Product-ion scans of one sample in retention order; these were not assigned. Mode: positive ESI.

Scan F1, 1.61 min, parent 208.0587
Strong: m/z 162.054, 190.049
Weak: m/z 84.958, 105.034, 116.047, 123.083, 137.079, 143.994, 144.046, 148.082, 149.091, 153.050, 162.033, 163.029, 163.060, 173.048, 178.998, 192.044, 195.038, 206.082, 208.056

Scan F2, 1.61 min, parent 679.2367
Strong: m/z 337.106, 365.137, 366.137
Weak: m/z 247.104, 256.939, 286.087, 337.067, 338.109, 339.103, 344.870, 345.043, 361.123, 365.081, 443.655, 471.519, 550.888, 603.047

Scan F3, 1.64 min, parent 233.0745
Strong: m/z 105.031, 141.896, 156.138, 160.992, 165.963, 189.038, 190.109, 197.112, 209.063, 213.124, 215.015, 215.089, 216.158, 218.058

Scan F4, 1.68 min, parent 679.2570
Strong: m/z 337.105, 365.135
Weak: m/z 302.065, 338.106, 365.087, 366.139

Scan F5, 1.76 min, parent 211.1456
Strong: m/z 105.034, 149.058, 211.144
Weak: m/z 96.046, 134.103, 143.996, 145.017, 149.010, 149.036, 150.061, 154.941, 164.065, 165.089, 165.793, 166.138, 175.078, 175.103, 190.004, 193.136, 194.139, 195.074, 206.058

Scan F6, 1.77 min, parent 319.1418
Strong: m/z 319.140
Weak: m/z 77.004, 113.055, 115.060, 129.031, 150.069, 151.026, 151.068, 201.099, 204.054, 205.045, 215.925, 255.103, 261.129, 263.220, 267.089, 272.146, 277.128, 303.134, 317.105, 317.162, 317.209

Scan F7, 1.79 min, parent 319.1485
Strong: m/z 149.060, 277.129
Weak: m/z 102.090, 140.089, 153.014, 156.072, 158.044, 161.041, 174.062, 204.051, 224.168, 233.146, 238.139, 261.135, 273.046, 278.135, 303.134, 311.071, 316.980, 317.139, 317.168, 317.203

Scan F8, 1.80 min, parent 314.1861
Strong: m/z 149.060
Weak: m/z 102.092, 105.033, 150.065, 297.161

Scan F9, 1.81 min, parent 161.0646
Strong: m/z 161.063
Weak: m/z 97.098, 97.966, 105.028, 124.988, 125.056, 130.046, 131.973, 139.052, 143.072, 143.100

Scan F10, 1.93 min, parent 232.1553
Strong: m/z 118.049, 232.156
Weak: m/z 86.013, 105.033, 117.003, 119.055, 130.068, 132.038, 152.068, 158.095, 163.065, 168.181, 185.112, 186.150, 190.051, 197.016, 209.069, 211.042, 214.076, 215.029, 216.063, 221.070

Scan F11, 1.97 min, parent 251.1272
Strong: m/z 251.124
Weak: m/z 105.031, 134.972, 135.092, 137.023, 147.090, 148.117, 155.104, 161.044, 175.084, 179.894, 183.058, 190.121, 191.026, 193.064, 194.126, 195.021, 196.998, 228.058, 232.123, 238.017, 241.052

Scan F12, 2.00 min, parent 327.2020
Strong: m/z 89.059, 133.087, 177.111, 327.204
Weak: m/z 105.033, 120.084, 131.072, 137.020, 164.086, 170.121, 178.117, 192.893, 219.047, 250.099, 269.033, 293.226, 304.065, 309.184, 324.161, 325.148, 325.174, 325.199

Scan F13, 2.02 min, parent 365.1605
Strong: m/z 363.163
Weak: m/z 167.071, 182.068, 208.037, 217.086, 231.062, 243.059, 243.097, 256.127, 263.142, 264.192, 275.807, 292.087, 302.081, 305.157, 310.091, 329.057, 337.151, 346.198, 347.144, 348.224, 350.144

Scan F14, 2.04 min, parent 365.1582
Strong: m/z 363.163
Weak: m/z 105.034, 133.100, 136.077, 167.071, 169.052, 175.073, 182.090, 184.076, 191.097, 207.056, 208.126, 211.080, 233.088, 257.078, 305.155, 319.212, 321.135, 326.664, 336.123, 347.166, 353.142

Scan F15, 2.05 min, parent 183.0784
Strong: m/z 183.078
Weak: m/z 97.970, 119.083, 126.045, 131.955, 137.094, 139.051, 141.052, 141.088, 143.060, 148.056, 148.819, 159.970, 161.063, 161.095, 163.028, 163.059, 166.074, 167.074, 168.078, 181.009, 181.041

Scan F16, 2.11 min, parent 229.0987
Strong: m/z 149.057, 183.092, 211.134, 229.100
Weak: m/z 85.030, 95.086, 106.075, 107.051, 133.102, 145.950, 154.941, 157.088, 166.060, 169.111, 181.948, 183.050, 184.092, 186.056, 193.118, 199.100, 211.102, 218.979

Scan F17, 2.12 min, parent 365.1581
Strong: m/z 363.163
Weak: m/z 305.158

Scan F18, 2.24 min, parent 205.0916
Strong: m/z 205.092
Weak: m/z 117.042, 119.002, 122.078, 126.044, 133.099, 139.051, 145.017, 147.055, 148.058, 152.062, 161.024, 161.066, 163.029, 165.090, 181.040, 183.017, 183.079, 183.113, 185.073, 189.043, 190.048

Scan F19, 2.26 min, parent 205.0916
Strong: m/z 205.091
Weak: m/z 100.991, 119.006, 126.041, 139.052, 145.017, 148.059, 161.064, 163.029, 174.077, 181.041, 183.041, 183.078, 189.041, 196.087

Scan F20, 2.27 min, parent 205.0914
Strong: m/z 205.092
Weak: m/z 89.058, 118.999, 126.045, 139.053, 145.017, 148.058, 152.063, 161.065, 162.070, 163.027, 163.123, 181.041, 183.079, 189.042

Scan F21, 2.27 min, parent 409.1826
Strong: m/z 407.189, 409.184
Weak: m/z 349.182

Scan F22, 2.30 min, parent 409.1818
Strong: m/z 407.189, 409.184
Weak: m/z 205.092, 349.183, 365.153

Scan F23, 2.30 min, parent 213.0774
Strong: m/z 213.077
Weak: m/z 89.060, 116.967, 125.026, 138.034, 139.053, 147.040, 148.036, 149.072, 150.115, 160.045, 161.011, 161.063, 162.989, 174.073, 179.001, 182.059, 191.063, 197.014, 205.003, 205.017, 211.099

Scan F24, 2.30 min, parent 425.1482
Strong: m/z 249.040, 423.158, 425.147
Weak: m/z 145.018, 160.980, 178.998, 203.029, 205.014, 205.090, 227.083, 233.068, 247.087, 248.042, 251.084, 263.060, 293.064, 321.122, 336.091, 337.097, 365.145, 380.164, 381.122

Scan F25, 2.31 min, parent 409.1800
Strong: m/z 407.190, 409.184
Weak: m/z 205.092, 349.184, 350.186

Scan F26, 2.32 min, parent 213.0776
Strong: m/z 147.039, 183.077, 205.015, 213.077
Weak: m/z 89.058, 118.964, 126.044, 138.035, 139.051, 143.167, 148.046, 160.048, 161.066, 169.047, 179.009, 182.057, 182.909, 183.027, 190.046, 191.062, 195.111, 203.001

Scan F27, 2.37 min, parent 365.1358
Strong: m/z 365.137
Weak: m/z 89.061, 130.066, 159.066, 185.092, 193.048, 222.104, 232.117, 255.133, 257.108, 265.012, 276.126, 293.086, 295.101, 301.105, 304.160, 333.657, 337.169, 354.179, 355.166, 363.102, 363.175

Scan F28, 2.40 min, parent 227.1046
Strong: m/z 227.105
Weak: m/z 100.992, 126.044, 139.051, 145.017, 148.056, 152.060, 161.065, 163.027, 174.074, 181.039, 183.078, 189.043, 196.086, 205.091, 206.092, 207.054, 208.056, 225.067

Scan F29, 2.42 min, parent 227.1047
Strong: m/z 227.105
Weak: m/z 89.060, 139.052, 145.018, 147.117, 148.053, 152.059, 161.065, 162.068, 163.027, 174.071, 181.039, 183.078, 189.043, 196.089, 205.092, 207.053, 225.064

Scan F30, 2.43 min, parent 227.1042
Strong: m/z 227.104
Weak: m/z 139.053, 145.017, 148.054, 161.066, 163.029, 174.071, 181.038, 182.073, 183.079, 189.043, 205.092, 206.092, 207.055, 208.054

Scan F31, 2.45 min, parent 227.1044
Strong: m/z 227.105
Weak: m/z 121.101, 139.053, 145.016, 148.058, 161.064, 163.028, 163.113, 174.074, 181.039, 181.125, 183.079, 189.044, 191.105, 196.086, 205.092, 207.055, 209.116, 225.063

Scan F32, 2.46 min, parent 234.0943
Strong: m/z 234.095
Weak: m/z 117.036, 139.053, 145.964, 147.039, 152.061, 155.045, 158.100, 159.042, 160.048, 161.063, 168.054, 175.076, 181.040, 181.064, 183.078, 196.091, 204.070, 205.015, 205.091, 207.051, 218.150

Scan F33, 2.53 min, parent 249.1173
Strong: m/z 249.117
Weak: m/z 89.057, 126.045, 139.051, 145.016, 152.063, 161.065, 163.028, 174.071, 181.039, 183.077, 189.044, 196.084, 205.090, 207.053, 225.064, 227.104, 228.105, 233.070, 234.072

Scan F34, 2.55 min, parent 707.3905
Strong: m/z 249.118
Weak: m/z 227.103, 250.120, 478.255, 478.758

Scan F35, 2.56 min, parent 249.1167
Strong: m/z 249.118
Weak: m/z 139.051, 145.017, 157.065, 159.081, 161.064, 163.028, 174.069, 175.073, 181.039, 183.079, 187.076, 189.043, 196.085, 203.071, 204.080, 205.091, 207.055, 218.100, 225.063, 227.105, 233.068

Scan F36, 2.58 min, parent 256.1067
Strong: m/z 205.092, 256.107
Weak: m/z 138.031, 146.044, 147.041, 155.049, 160.051, 160.801, 161.066, 168.054, 182.061, 183.081, 189.043, 196.087, 199.110, 204.074, 205.016, 207.061, 227.105, 237.155, 249.043, 251.084

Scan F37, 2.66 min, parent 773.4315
Strong: m/z 271.131
Weak: m/z 249.118, 272.134, 273.127, 522.283, 522.784, 523.286

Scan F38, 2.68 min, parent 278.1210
Strong: m/z 278.121
Weak: m/z 138.033, 146.043, 146.985, 147.039, 159.049, 160.045, 161.065, 168.054, 174.075, 179.000, 181.059, 182.054, 189.044, 203.073, 204.071, 205.017, 205.088, 207.053, 227.104, 233.070, 247.096

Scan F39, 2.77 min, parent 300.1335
Strong: m/z 300.134
Weak: m/z 125.024, 138.027, 142.089, 147.036, 160.050, 168.053, 174.074, 177.061, 181.061, 182.062, 183.078, 188.092, 190.067, 204.073, 226.090, 235.091, 247.092, 251.084, 256.188, 277.091, 298.158

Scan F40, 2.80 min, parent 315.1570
Strong: m/z 315.158
Weak: m/z 105.034, 145.018, 149.060, 161.065, 163.028, 174.074, 181.040, 183.077, 189.045, 196.087, 205.091, 207.055, 218.099, 227.105, 233.070, 240.113, 249.119, 251.080, 271.130, 277.095, 293.144

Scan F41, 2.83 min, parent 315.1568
Strong: m/z 315.157
Weak: m/z 89.059, 105.033, 145.018, 149.059, 150.063, 161.065, 163.028, 166.090, 181.040, 183.078, 189.044, 196.087, 205.091, 207.053, 218.101, 227.106, 233.069, 251.081, 262.127, 277.096, 293.145

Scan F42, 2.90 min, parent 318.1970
Strong: m/z 89.059, 133.086, 177.112
Weak: m/z 80.054, 87.043, 90.063, 102.068, 111.073, 124.080, 134.088, 142.092, 146.095, 149.059, 150.063, 155.100, 164.104, 168.106, 178.114, 199.126, 221.139, 316.160

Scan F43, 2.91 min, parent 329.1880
Strong: m/z 89.059, 133.086, 144.078, 166.091, 177.112
Weak: m/z 87.044, 90.063, 102.067, 131.070, 134.089, 149.060, 167.095, 175.092, 188.104, 199.122, 210.115, 221.137, 232.126, 239.151, 265.163, 283.175, 309.189

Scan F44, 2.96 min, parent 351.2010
Strong: m/z 89.059, 133.085, 144.077, 166.091
Weak: m/z 80.055, 87.044, 90.062, 102.067, 124.084, 134.089, 155.100, 177.114, 178.118, 188.104, 199.125, 210.115, 221.138, 232.130, 265.167, 283.171, 309.191, 351.197

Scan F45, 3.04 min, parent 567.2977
Strong: m/z 567.298
Weak: m/z 128.046, 132.084, 174.100, 175.094, 177.115, 211.106, 216.157, 297.165, 307.147, 313.153, 337.107, 392.202, 431.181, 514.328, 528.189, 545.211, 550.281, 563.224, 564.358, 565.232, 565.272

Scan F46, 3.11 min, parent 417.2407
Strong: m/z 89.059, 133.086, 144.078, 166.091, 177.113, 188.105
Weak: m/z 80.054, 87.043, 90.063, 102.068, 124.082, 149.060, 155.100, 199.126, 210.117, 221.138, 232.129, 233.079, 243.152, 283.174, 406.251, 417.241

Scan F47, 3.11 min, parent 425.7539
Strong: m/z 89.059, 133.086, 144.078, 177.112, 188.104, 210.118, 254.144, 417.241, 417.743
Weak: m/z 90.063, 149.061, 151.066, 155.098, 166.090, 221.140, 230.069, 232.130, 233.071, 251.082, 276.161, 406.250, 418.245

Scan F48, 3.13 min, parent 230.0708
Strong: m/z 105.033, 215.024, 230.071
Weak: m/z 77.040, 95.049, 106.037, 145.016, 149.060, 150.063, 160.991, 163.029, 179.002, 180.008, 181.037, 197.013, 198.016, 207.054, 212.102, 216.026, 225.066

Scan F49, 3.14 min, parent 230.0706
Strong: m/z 105.033, 197.012, 215.023, 230.070
Weak: m/z 77.039, 95.047, 100.990, 106.037, 117.001, 145.014, 149.060, 150.063, 160.991, 163.027, 179.002, 180.005, 181.040, 207.054, 212.099, 216.024, 225.065

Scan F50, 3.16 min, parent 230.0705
Strong: m/z 105.033, 197.014, 215.023, 230.070
Weak: m/z 77.038, 95.049, 106.037, 117.001, 145.017, 149.059, 150.063, 160.991, 163.029, 179.001, 181.036, 196.975, 198.014, 207.052, 211.102, 212.096, 216.026, 225.065

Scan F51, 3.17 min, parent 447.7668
Strong: m/z 89.059, 133.086, 166.090, 177.114, 188.103, 210.117, 439.255, 439.752
Weak: m/z 144.077, 221.141, 232.135, 233.076, 234.082, 235.083, 243.151, 254.144, 276.159, 298.165, 428.264, 428.765, 436.778, 437.277

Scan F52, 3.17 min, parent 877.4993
Strong: m/z 877.500
Weak: m/z 89.058, 90.064, 126.090, 133.085, 177.114, 301.164, 303.100, 549.160, 630.342, 664.218, 790.996, 857.537, 873.482, 873.540, 874.436, 874.476, 874.554, 875.321, 875.465, 875.543, 875.727

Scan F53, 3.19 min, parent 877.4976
Strong: m/z 877.500
Weak: m/z 89.060, 247.129, 263.167, 358.127, 405.228, 434.255, 484.127, 515.171, 549.062, 571.391, 594.834, 637.173, 660.288, 663.232, 664.219, 665.225, 801.461, 858.465, 873.544, 874.227, 874.536

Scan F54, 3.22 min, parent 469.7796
Strong: m/z 89.059, 133.086, 144.077, 166.091, 177.112, 188.103, 210.117, 461.271, 461.767
Weak: m/z 90.062, 134.089, 199.129, 221.142, 232.128, 233.080, 254.142, 261.109, 276.152, 450.281, 458.790, 459.283, 468.245

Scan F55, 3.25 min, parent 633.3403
Strong: m/z 622.345, 630.330, 630.832, 633.342
Weak: m/z 89.059, 133.084, 217.106, 233.075, 305.158, 349.175, 375.197, 393.206, 423.137, 437.237, 481.262, 600.336, 622.850, 623.349, 623.845, 631.327, 631.359, 631.826

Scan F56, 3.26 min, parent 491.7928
Strong: m/z 89.059, 133.087, 144.075, 177.111, 210.118, 254.142, 483.283, 483.784
Weak: m/z 131.069, 166.090, 175.089, 188.102, 221.139, 232.130, 233.076, 243.158, 276.157, 472.286, 480.803, 481.303, 484.280, 489.251

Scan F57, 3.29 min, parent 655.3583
Strong: m/z 89.060, 133.087, 337.106, 338.110, 655.355
Weak: m/z 177.111, 217.072, 239.149, 283.175, 287.151, 305.153, 327.203, 341.147, 393.216, 437.244, 481.264, 644.360, 644.869, 652.228, 652.341, 652.859, 653.355

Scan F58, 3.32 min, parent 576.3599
Strong: m/z 101.058, 365.139, 366.136, 559.331, 576.358
Weak: m/z 133.087, 145.088, 216.110, 233.103, 275.049, 275.102, 277.111, 277.160, 279.082, 303.170, 337.103, 365.080, 367.138, 380.243, 507.270, 560.327, 570.484

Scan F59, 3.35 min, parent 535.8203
Strong: m/z 89.058, 133.087, 144.077, 188.107, 210.118, 232.127, 254.144, 527.308, 527.811, 535.819
Weak: m/z 177.113, 203.087, 211.153, 265.168, 276.149, 359.189, 516.314, 524.831, 527.732, 533.202, 533.254, 533.336

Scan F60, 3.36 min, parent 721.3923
Strong: m/z 710.408, 718.908, 719.412, 721.390
Weak: m/z 89.058, 133.086, 177.113, 221.139, 283.177, 305.162, 337.102, 349.188, 393.213, 437.242, 481.259, 525.296, 688.398, 710.345, 710.904, 711.406, 711.910, 718.384

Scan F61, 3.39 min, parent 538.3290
Strong: m/z 89.058, 102.067, 133.087, 155.098, 177.113, 199.124, 221.139
Weak: m/z 80.056, 87.045, 90.063, 124.078, 134.090, 146.093, 154.945, 188.096, 241.157, 254.151, 337.101, 434.726, 512.218, 527.808, 536.322

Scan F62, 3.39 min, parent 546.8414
Strong: m/z 337.106
Weak: m/z 89.059, 133.085, 166.091, 169.126, 177.119, 188.105, 221.140, 233.079, 234.086, 265.163, 309.197, 338.106, 339.110, 538.312, 544.262, 545.229, 545.294

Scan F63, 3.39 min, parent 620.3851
Strong: m/z 101.061, 337.103, 466.229, 591.315, 603.344, 617.288, 617.321, 618.311, 620.383
Weak: m/z 89.059, 133.088, 160.992, 274.143, 305.137, 306.125, 307.116, 321.167, 338.111, 373.181, 388.175, 468.253, 618.354

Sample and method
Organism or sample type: Homo sapiens
Acquired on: maXis
Study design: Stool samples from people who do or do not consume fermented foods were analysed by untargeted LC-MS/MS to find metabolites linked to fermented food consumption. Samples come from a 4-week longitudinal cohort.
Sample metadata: material: feces
Project: Danone fermentation study
Tags: fecal, fermentation, fermented foods
